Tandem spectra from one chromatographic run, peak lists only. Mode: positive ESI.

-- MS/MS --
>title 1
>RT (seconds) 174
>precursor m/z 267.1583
MZ | Abundance
:-: | :-:
141.0871 | 21
157.0660 | 10
159.0793 | 16
169.1056 | 12
170.0671 | 12
189.1304 | 14
231.1113 | 14
231.1406 | 15
234.1156 | 10
249.1120 | 80
249.1485 | 10
250.1138 | 14
260.0693 | 10
267.1583 | 100

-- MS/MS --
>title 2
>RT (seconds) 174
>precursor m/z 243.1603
MZ | Abundance
:-: | :-:
99.0462 | 45
107.0867 | 46
133.0929 | 41
141.0256 | 40
143.1031 | 100
154.1264 | 47
165.1204 | 43
175.0736 | 41
189.0867 | 39
207.0983 | 48
207.1027 | 76
223.0673 | 44
225.1145 | 74
226.2112 | 41

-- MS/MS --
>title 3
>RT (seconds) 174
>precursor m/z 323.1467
MZ | Abundance
:-: | :-:
161.0919 | 16
181.0510 | 44
199.0609 | 23
199.1120 | 16
270.0583 | 16
277.1006 | 16
281.0858 | 17
287.1407 | 17
290.0933 | 18
304.0803 | 21
305.1357 | 29
321.1275 | 26
321.1676 | 21
323.1472 | 100

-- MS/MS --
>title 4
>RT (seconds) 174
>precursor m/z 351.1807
MZ | Abundance
:-: | :-:
105.0712 | 17
121.1015 | 17
147.0444 | 17
165.0591 | 18
181.0483 | 18
209.0652 | 16
223.0745 | 17
284.0699 | 16
305.1479 | 18
311.1029 | 19
327.1538 | 16
328.1733 | 18
336.0107 | 17
351.1791 | 100

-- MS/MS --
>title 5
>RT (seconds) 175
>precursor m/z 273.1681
MZ | Abundance
:-: | :-:
112.0839 | 67
129.0600 | 66
133.0860 | 67
140.0418 | 69
141.0658 | 63
158.9594 | 65
179.1071 | 65
197.0895 | 98
252.0932 | 69
254.0863 | 72
257.1505 | 82
260.1046 | 69
262.0630 | 66
263.0821 | 100

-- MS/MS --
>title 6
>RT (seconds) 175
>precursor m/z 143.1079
MZ | Abundance
:-: | :-:
84.9570 | 68
95.0526 | 100
111.0392 | 88
122.0231 | 76
125.0946 | 72
125.9878 | 81
126.1107 | 71
129.0510 | 85

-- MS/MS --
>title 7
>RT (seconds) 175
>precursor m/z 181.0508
MZ | Abundance
:-: | :-:
99.0402 | 7
121.1049 | 9
125.0597 | 13
137.0529 | 8
139.0476 | 8
141.9546 | 11
143.0656 | 7
143.9644 | 8
146.0229 | 7
153.0547 | 8
158.0024 | 8
171.0794 | 10
175.0473 | 7
181.0505 | 100

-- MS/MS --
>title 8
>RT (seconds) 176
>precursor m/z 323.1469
MZ | Abundance
:-: | :-:
111.0937 | 23
124.0829 | 22
140.0489 | 23
181.0504 | 53
199.0783 | 22
210.9861 | 25
211.0960 | 25
221.0093 | 23
222.0757 | 32
243.0959 | 30
270.0542 | 29
277.0994 | 33
305.1274 | 22
323.1422 | 100

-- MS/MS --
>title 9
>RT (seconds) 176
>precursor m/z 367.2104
MZ | Abundance
:-: | :-:
85.0304 | 55
111.0413 | 48
123.0475 | 52
137.0201 | 43
165.0975 | 44
181.0547 | 94
207.0615 | 56
248.1730 | 52
251.0974 | 45
327.1143 | 45
327.1971 | 55
328.1069 | 48
349.1623 | 48
365.1467 | 100

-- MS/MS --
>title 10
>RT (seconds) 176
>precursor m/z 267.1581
MZ | Abundance
:-: | :-:
161.0971 | 1
167.0672 | 1
167.1113 | 1
185.1177 | 1
187.0772 | 3
189.1259 | 1
203.1141 | 1
204.0696 | 1
217.0800 | 1
233.0784 | 1
249.1142 | 13
249.1463 | 5
250.1146 | 4
267.1576 | 100

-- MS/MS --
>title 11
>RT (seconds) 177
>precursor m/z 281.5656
MZ | Abundance
:-: | :-:
91.8723 | 26
125.1092 | 31
149.0957 | 26
151.0510 | 33
175.1087 | 41
181.0496 | 100
201.0074 | 40
205.0874 | 27
219.0159 | 26
235.0949 | 56
262.0502 | 30
265.1441 | 34
270.0587 | 77
279.0665 | 30

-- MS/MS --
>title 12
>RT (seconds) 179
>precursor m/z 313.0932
MZ | Abundance
:-: | :-:
107.0848 | 31
143.1251 | 25
151.0395 | 100
152.0432 | 42
153.0363 | 19
169.1988 | 20
175.1158 | 20
213.1046 | 19
253.1064 | 38
277.1259 | 30
295.1651 | 34
295.1996 | 29
311.2540 | 26
313.0956 | 31

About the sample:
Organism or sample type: Homo sapiens
Mass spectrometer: maXis
Study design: Molecular traces left on hands and phones were sampled from volunteers, repeated 4 months after a first collection. The study asks how stable personal skin and lifestyle chemistry is on hands and phones over time.
Method: maXis Impact, ESI positive
Material: phone surface swab
Time: 4 months after first collection (Time2)
Extract: ethanol-water (1:1)
Study: Trace detection 10 volunteers 4 months later Time2
